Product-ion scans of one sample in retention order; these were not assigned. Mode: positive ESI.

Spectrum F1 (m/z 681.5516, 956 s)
-----
83.8659 = 86
90.1211 = 95
119.0857 = 359
169.9536 = 111
181.0517 = 105
282.3260 = 111
304.0089 = 130
341.3500 = 131
401.2650 = 927
403.2809 = 999
550.9658 = 113
621.4849 = 238
-----

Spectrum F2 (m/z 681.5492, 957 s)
-----
119.0857 = 104
341.2454 = 63
401.2134 = 54
401.2662 = 999
403.2816 = 384
621.4833 = 203
-----

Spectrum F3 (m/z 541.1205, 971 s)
-----
76.0422 = 37
83.9434 = 33
87.9752 = 34
91.0574 = 90
133.1104 = 32
167.0551 = 115
168.0556 = 39
169.0520 = 71
188.1324 = 33
256.2634 = 63
283.2673 = 38
299.0598 = 55
300.0625 = 48
301.0598 = 150
302.0591 = 220
303.0577 = 134
304.0588 = 39
311.2944 = 80
383.8439 = 46
541.1205 = 999
-----

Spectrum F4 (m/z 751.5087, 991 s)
-----
125.0207 = 131
158.0788 = 56
175.8634 = 60
197.8559 = 59
217.0780 = 58
397.8941 = 60
401.2679 = 179
495.7130 = 64
675.2165 = 74
683.5206 = 999
710.3880 = 74
716.3253 = 74
-----

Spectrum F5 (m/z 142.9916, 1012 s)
-----
70.0128 = 387
79.0180 = 999
88.0232 = 184
118.9673 = 150
-----

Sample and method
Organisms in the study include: Homo sapiens, Solanum lycopersicum
Instrument: Q Exactive
Preparation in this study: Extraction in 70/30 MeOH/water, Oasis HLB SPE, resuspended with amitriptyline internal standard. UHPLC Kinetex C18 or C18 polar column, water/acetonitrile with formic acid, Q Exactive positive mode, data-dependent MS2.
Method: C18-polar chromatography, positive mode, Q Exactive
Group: mixture percent fecal 1_fecal 2_tomato_serum: 20_20_40_20
Extract: 70/30 methanol/water, SPE
Material: mixture of extracts
Title: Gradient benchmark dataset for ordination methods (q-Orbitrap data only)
